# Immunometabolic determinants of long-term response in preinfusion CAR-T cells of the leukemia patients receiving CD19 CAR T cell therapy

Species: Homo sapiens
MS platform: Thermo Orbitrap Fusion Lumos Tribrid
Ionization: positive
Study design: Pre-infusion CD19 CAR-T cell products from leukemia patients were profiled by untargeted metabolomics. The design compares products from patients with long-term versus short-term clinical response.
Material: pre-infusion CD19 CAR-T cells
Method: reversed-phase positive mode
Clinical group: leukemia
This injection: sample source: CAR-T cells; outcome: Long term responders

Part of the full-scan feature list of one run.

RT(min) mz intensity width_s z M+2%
1.08 135.0440 2.8e5 31 - -
1.08 224.0796 2.4e5 3 - -
1.08 189.0305 2.3e5 2 - -
1.08 532.9970 2.2e5 4 - -
1.08 358.1345 2.2e5 5 - -
1.08 181.1224 2.1e5 124 - -
1.09 129.0658 7.8e5 81 - -
1.09 489.1147 7.7e5 4 - -
1.09 115.0501 5.4e5 79 - -
1.09 347.0943 5.2e5 4 - -
1.09 248.1242 4.9e5 3 - -
1.09 511.0966 2.7e5 4 - -
1.09 163.1481 2.4e5 32 - -
1.09 135.0804 2.1e5 93 - -
1.09 173.0419 2.1e5 6 - -
1.09 122.0600 2.0e5 115 - -
1.09 369.0764 1.9e5 4 - -
1.10 124.0393 8.2e5 19 - -
1.10 504.1800 8.0e5 4 1 -
1.10 107.0855 3.1e5 182 - -
1.10 149.0598 2.0e5 21 - -
1.11 482.1981 7.4e5 4 1 -
1.11 222.8887 4.5e5 5 - -
1.11 131.0814 3.8e5 9 - -
1.11 138.0547 3.5e5 9 - -
1.11 320.8656 3.3e5 6 - -
1.11 524.8063 2.3e5 6 - -
1.12 113.0345 8.6e5 3 - -
1.12 284.8889 5.9e5 5 - -
1.12 188.1031 4.9e5 4 - -
1.12 342.8476 3.7e5 5 - -
1.12 143.0703 2.8e5 178 - -
1.12 462.8062 2.1e5 5 - -
1.13 146.1176 1.4e6 4 - -
1.13 125.0363 7.5e5 11 - -
1.13 404.8478 6.0e5 6 - -
1.13 139.0753 4.7e5 32 - -
1.13 203.1501 4.6e5 3 - -
1.13 109.1011 4.5e5 32 - -
1.13 113.0232 3.9e5 42 - -
1.13 185.0147 3.5e5 3 - -
1.13 310.1139 2.8e5 11 - -
1.13 183.1017 2.4e5 104 - -
1.13 1054.3417 2.2e5 4 - -
1.13 280.8473 2.1e5 5 - -
1.14 195.1380 3.3e5 176 - -
1.15 241.1983 8.0e5 191 - -
1.15 611.0259 3.6e5 6 - -
1.15 143.1067 2.8e5 152 - -
1.15 244.0793 2.1e5 4 - -
1.15 196.9325 1.9e5 6 - -
1.16 214.0512 1.5e6 3 2 -
1.16 137.1324 1.0e6 7 - -
1.16 449.0771 7.6e5 3 - -
1.16 589.0442 5.1e5 6 - -
1.16 379.0846 4.7e5 4 - -
1.16 169.0859 3.3e5 181 - -
1.16 471.0588 3.1e5 3 - -
1.16 332.0954 2.9e5 9 - -
1.16 201.9857 2.5e5 9 - -
1.16 276.1189 2.1e5 3 - -
1.17 393.0833 1.1e6 15 1 25
1.17 246.2332 2.2e5 5 - -
1.17 308.0912 2.0e5 2 - -
1.18 335.0950 8.1e5 6 - -
1.18 264.0970 2.7e5 5 - -
1.18 213.1485 1.9e5 25 - -
1.19 193.9301 4.5e5 6 - -
1.19 141.0910 3.4e5 179 - -
1.19 208.0750 2.4e5 2 - -
1.19 172.9522 2.4e5 23 - -
1.19 178.0717 2.2e5 8 - -
1.19 171.1015 2.1e5 125 - -
1.19 215.9116 2.1e5 15 - -
1.20 368.0230 4.3e5 2 - -
1.20 161.0920 3.7e5 5 - -
1.20 136.0221 2.2e5 6 - -
1.20 140.0705 1.9e5 10 - -
1.20 406.1316 1.9e5 2 - -
1.21 155.0815 8.0e5 180 - -
1.21 605.0231 4.5e5 7 - -
1.21 371.0792 4.0e5 42 - -
1.21 171.1379 3.6e5 141 - -
1.21 129.0910 2.5e5 31 - -
1.21 568.1848 2.3e5 3 - -
1.21 501.0386 2.3e5 4 - -
1.21 121.0648 2.2e5 167 - -
1.22 423.0644 1.5e6 5 1 34
1.22 112.0504 1.1e6 4 - -
1.22 141.0658 9.4e5 53 - -
1.22 113.1072 7.5e5 24 - -
1.22 125.0364 7.0e5 28 - -
1.22 479.0474 6.3e5 4 - -
1.22 688.1571 5.1e5 3 - -
1.22 272.1718 3.6e5 4 - -
1.22 710.1394 3.6e5 4 - -
1.22 224.0683 3.2e5 4 - -
1.22 433.0933 2.5e5 3 - -
1.22 476.1435 2.2e5 2 - -
1.23 261.0371 1.3e6 4 - -
